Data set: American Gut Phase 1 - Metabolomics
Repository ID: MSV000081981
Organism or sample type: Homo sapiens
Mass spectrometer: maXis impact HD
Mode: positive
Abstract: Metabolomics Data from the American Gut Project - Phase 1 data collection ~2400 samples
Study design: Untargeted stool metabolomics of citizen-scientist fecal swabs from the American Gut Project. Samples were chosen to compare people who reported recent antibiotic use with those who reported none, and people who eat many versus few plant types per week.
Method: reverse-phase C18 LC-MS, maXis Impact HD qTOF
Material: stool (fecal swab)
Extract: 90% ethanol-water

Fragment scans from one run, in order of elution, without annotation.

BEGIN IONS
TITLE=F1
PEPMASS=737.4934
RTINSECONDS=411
735.487 100
737.494 11
END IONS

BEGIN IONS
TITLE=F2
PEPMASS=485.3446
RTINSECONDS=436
81.071 6
121.065 4
152.151 4
175.140 5
235.248 4
289.274 4
304.275 5
405.265 4
483.276 7
485.341 100
END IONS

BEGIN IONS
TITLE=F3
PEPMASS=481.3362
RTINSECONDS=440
89.060 11
102.067 3
133.085 18
177.111 11
221.140 5
239.236 5
283.263 100
284.268 16
END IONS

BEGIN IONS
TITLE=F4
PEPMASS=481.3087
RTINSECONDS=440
87.043 4
89.060 25
133.086 23
155.099 4
177.113 13
221.136 3
239.238 3
283.263 91
284.267 21
481.307 100
END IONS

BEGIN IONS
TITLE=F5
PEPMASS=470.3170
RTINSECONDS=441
89.062 5
109.100 4
133.085 11
166.092 3
239.234 4
283.265 100
284.269 17
377.216 4
470.317 19
END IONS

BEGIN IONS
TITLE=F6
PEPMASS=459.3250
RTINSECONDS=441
87.042 5
89.061 28
133.085 42
134.089 7
177.111 15
221.138 5
283.263 100
284.268 22
285.275 8
310.311 8
END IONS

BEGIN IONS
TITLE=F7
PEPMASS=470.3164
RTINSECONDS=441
83.084 5
89.059 8
95.084 6
133.086 14
188.105 5
210.118 5
239.238 7
283.263 100
284.268 19
470.318 13
END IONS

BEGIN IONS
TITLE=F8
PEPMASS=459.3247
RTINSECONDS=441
89.059 20
102.068 5
133.085 25
177.112 13
199.131 4
221.139 5
283.262 100
284.267 16
END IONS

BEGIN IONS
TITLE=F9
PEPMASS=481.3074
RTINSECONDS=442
87.045 1
89.058 3
133.085 6
177.113 3
221.136 2
239.239 1
283.265 31
284.267 5
479.334 2
481.309 100
END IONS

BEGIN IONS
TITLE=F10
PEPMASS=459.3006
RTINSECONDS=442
89.061 30
102.068 4
133.086 23
177.112 20
199.123 4
221.140 4
283.217 4
283.264 100
284.268 24
459.294 99
END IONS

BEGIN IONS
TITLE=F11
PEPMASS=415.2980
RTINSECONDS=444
89.058 35
133.087 36
137.133 9
165.168 9
177.110 12
221.139 10
239.236 16
283.265 100
284.264 20
355.300 15
END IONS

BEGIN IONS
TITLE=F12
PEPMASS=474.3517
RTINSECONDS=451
86.102 5
98.985 6
103.041 5
109.101 6
111.113 4
177.029 4
283.265 100
284.267 23
436.383 5
474.348 8
END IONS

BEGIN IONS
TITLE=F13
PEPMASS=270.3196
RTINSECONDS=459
85.103 12
99.083 6
133.065 6
133.101 6
151.148 7
209.195 6
251.206 6
268.798 4
270.317 100
END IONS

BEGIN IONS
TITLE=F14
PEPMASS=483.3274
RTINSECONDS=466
109.101 4
111.083 4
111.118 4
205.154 4
421.322 5
425.329 5
448.230 4
481.261 8
481.350 100
483.327 43
END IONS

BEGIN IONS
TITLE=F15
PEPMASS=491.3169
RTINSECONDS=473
89.060 21
109.103 6
133.085 34
177.115 10
227.194 7
297.278 12
311.293 100
312.300 15
343.250 7
489.325 5
END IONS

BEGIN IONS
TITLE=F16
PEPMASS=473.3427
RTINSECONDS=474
89.058 25
117.090 9
133.086 29
143.110 3
177.113 21
265.162 5
267.270 5
311.294 100
312.297 21
313.299 4
END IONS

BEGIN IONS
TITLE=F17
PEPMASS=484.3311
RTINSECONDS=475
85.102 7
89.058 5
123.119 5
133.087 5
144.078 5
166.094 4
210.118 4
267.270 9
311.295 100
312.300 18
END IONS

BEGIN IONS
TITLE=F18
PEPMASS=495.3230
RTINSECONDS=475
89.060 15
97.100 3
133.089 13
177.112 6
221.139 5
267.270 6
311.294 55
312.297 15
313.300 5
495.322 100
END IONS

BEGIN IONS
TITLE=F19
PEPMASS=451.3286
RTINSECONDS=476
85.099 4
89.059 25
131.070 3
133.085 19
171.138 4
177.115 12
267.270 6
268.283 3
311.295 100
312.295 21
END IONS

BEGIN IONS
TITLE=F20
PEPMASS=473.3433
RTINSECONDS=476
89.059 31
117.092 20
131.066 7
133.085 26
175.135 7
177.114 12
179.184 6
283.269 7
311.295 100
312.297 25
END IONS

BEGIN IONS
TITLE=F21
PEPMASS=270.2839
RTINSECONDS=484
85.102 9
219.878 8
270.283 100
END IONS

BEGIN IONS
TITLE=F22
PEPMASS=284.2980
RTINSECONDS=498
95.086 4
115.074 5
116.108 7
156.092 6
209.198 5
218.869 5
250.909 6
282.297 3
284.297 100
END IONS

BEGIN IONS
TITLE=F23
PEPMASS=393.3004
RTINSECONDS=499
81.071 8
111.120 9
149.021 18
179.077 7
189.159 8
205.195 5
273.257 5
344.338 5
391.297 18
393.296 100
END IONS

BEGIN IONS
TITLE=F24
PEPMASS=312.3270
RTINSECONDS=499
88.074 6
95.086 6
97.066 4
111.116 4
115.054 5
116.105 4
144.108 4
282.247 5
295.267 4
312.328 100
END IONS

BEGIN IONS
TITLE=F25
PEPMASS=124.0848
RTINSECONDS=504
83.057 10
124.087 100
END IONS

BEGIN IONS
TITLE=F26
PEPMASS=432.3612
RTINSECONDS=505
98.984 100
179.002 11
189.089 8
191.106 13
229.004 9
247.014 7
268.107 11
311.295 13
362.325 9
432.358 13
END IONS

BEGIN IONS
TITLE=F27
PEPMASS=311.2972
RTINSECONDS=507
83.086 3
98.982 4
159.117 2
234.231 3
237.106 3
249.880 6
265.164 3
309.129 2
309.330 6
311.296 100
END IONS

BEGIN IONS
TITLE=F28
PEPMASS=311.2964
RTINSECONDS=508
81.072 11
112.081 5
175.149 6
269.294 10
294.308 4
309.132 12
311.296 100
END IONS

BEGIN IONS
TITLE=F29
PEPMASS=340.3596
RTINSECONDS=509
81.067 12
83.083 12
173.141 16
180.991 12
284.295 15
305.312 14
321.236 12
321.317 13
338.342 81
340.360 100
END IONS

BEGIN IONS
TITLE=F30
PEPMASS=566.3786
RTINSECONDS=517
117.090 12
199.167 15
227.202 95
228.207 25
282.283 11
309.288 11
310.306 18
311.301 10
563.892 13
566.375 100
END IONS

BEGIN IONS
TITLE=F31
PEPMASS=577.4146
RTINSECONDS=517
86.058 13
117.055 10
117.091 22
175.133 8
202.140 7
227.200 23
233.173 8
339.325 100
340.331 30
575.380 11
END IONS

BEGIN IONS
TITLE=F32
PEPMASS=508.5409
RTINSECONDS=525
87.045 4
98.985 4
102.089 3
140.077 4
177.168 5
227.202 15
249.034 4
256.262 9
311.288 5
508.543 100
END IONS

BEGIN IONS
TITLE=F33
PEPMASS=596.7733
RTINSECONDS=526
86.059 75
101.095 25
117.052 41
117.091 100
175.128 35
310.312 51
311.296 33
593.419 30
593.599 29
594.593 31
END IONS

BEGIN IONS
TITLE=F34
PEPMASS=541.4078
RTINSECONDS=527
87.044 49
88.045 12
282.282 10
283.261 12
283.289 12
300.307 12
377.273 8
538.531 20
539.382 12
541.406 100
END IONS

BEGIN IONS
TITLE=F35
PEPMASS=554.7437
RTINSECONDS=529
87.042 51
117.090 81
176.138 67
186.128 55
215.145 70
227.202 100
233.167 93
234.172 77
244.168 60
283.273 70
END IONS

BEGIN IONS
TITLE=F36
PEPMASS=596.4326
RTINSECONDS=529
86.060 78
87.045 51
102.088 29
117.089 81
130.085 26
133.090 54
175.135 100
227.199 42
233.173 72
311.296 39
END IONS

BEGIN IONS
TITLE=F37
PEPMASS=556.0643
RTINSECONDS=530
115.071 15
117.091 100
124.089 13
166.127 24
175.134 61
215.144 20
233.176 30
291.217 23
553.407 16
554.421 19
END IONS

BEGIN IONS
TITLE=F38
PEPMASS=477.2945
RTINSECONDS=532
98.984 100
116.993 7
253.037 7
267.173 13
421.229 5
435.361 25
436.367 10
END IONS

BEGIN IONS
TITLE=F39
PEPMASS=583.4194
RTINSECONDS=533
115.079 17
123.115 13
255.226 11
283.262 12
311.295 10
407.309 10
564.572 10
580.257 9
581.429 16
583.419 100
END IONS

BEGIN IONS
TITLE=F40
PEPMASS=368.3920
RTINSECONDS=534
87.045 7
100.071 7
144.139 16
175.118 6
183.183 5
285.011 6
299.063 10
308.358 7
366.370 8
368.393 100
END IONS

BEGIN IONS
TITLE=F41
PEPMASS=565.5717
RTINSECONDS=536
117.090 18
175.134 24
233.174 15
282.278 34
283.282 10
299.303 19
309.321 9
310.314 41
327.339 9
565.566 100
END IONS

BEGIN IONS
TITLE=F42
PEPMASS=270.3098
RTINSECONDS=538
85.099 100
100.983 38
111.094 58
125.134 80
156.102 49
252.235 45
254.219 62
END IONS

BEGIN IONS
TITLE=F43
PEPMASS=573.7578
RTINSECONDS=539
81.032 27
101.099 18
117.089 100
175.135 52
186.124 31
215.149 26
233.173 44
244.166 23
367.360 24
571.420 56
END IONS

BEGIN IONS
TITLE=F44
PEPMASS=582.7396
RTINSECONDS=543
117.090 24
175.132 32
186.128 26
227.202 11
255.231 31
283.280 11
579.544 15
580.389 100
580.558 13
580.888 55
END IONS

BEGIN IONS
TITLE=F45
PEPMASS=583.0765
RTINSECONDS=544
117.093 50
186.121 25
207.217 20
228.203 13
309.168 14
331.229 12
400.262 13
580.391 100
580.888 79
581.397 74
END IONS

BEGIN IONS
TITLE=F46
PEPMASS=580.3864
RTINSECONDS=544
101.095 14
111.088 9
117.090 26
147.114 9
186.135 11
215.145 12
233.175 15
255.229 13
282.279 17
580.393 100
END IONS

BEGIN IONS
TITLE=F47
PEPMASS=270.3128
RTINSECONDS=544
85.102 8
113.128 5
121.040 5
123.078 8
179.143 6
182.166 8
195.163 7
252.201 9
253.260 5
270.316 100
END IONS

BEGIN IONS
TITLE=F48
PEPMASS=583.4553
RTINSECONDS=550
99.080 8
117.089 12
175.132 20
177.046 7
233.175 6
255.228 7
309.283 7
371.228 7
581.439 86
583.453 100
END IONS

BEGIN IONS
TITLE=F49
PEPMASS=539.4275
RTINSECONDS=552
87.045 7
281.300 12
282.279 66
284.282 6
299.058 7
299.305 12
537.258 7
537.296 7
537.535 58
539.426 100
END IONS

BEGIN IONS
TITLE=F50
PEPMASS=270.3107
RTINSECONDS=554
83.084 70
107.086 57
135.118 57
211.159 77
217.203 77
227.261 100
END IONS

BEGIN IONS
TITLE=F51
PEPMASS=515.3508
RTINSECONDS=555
98.984 100
128.873 23
142.021 21
165.095 33
227.196 49
228.205 28
427.428 27
469.371 30
512.499 43
513.455 23
END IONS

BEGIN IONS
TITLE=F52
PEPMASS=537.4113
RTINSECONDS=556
87.043 13
200.954 6
281.289 8
282.281 62
299.306 13
300.314 6
327.199 8
355.076 6
497.678 7
537.417 100
END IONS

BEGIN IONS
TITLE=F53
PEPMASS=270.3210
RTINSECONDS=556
85.102 100
END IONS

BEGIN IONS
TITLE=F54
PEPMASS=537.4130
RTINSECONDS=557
87.044 8
88.048 3
103.091 3
115.075 3
255.232 7
282.278 22
283.279 4
299.305 6
353.297 3
537.416 100
END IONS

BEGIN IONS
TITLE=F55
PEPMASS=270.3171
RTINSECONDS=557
111.084 4
112.088 4
123.117 5
151.132 4
218.184 3
243.905 5
270.318 100
END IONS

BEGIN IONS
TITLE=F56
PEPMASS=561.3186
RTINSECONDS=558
105.067 9
117.075 12
117.087 15
282.278 100
309.328 12
310.307 74
327.337 21
515.329 12
558.546 15
559.385 73
END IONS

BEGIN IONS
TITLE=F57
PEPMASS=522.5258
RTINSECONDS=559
90.078 8
98.985 9
116.993 9
227.200 9
254.254 10
283.266 15
331.344 8
462.512 8
505.496 9
522.525 100
END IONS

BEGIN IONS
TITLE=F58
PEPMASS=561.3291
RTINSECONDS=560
87.046 14
124.089 10
265.765 9
281.293 13
282.279 100
310.310 81
367.298 10
457.269 10
559.380 68
561.327 61
END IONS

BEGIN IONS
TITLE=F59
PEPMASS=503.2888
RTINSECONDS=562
165.090 7
346.005 8
358.196 8
376.332 8
399.247 10
457.271 13
495.398 8
501.297 7
501.360 12
503.289 100
END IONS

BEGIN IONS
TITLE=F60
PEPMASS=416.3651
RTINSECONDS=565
117.088 8
119.083 8
122.072 7
130.055 8
150.068 14
151.075 71
177.088 21
191.107 20
359.294 7
416.366 100
END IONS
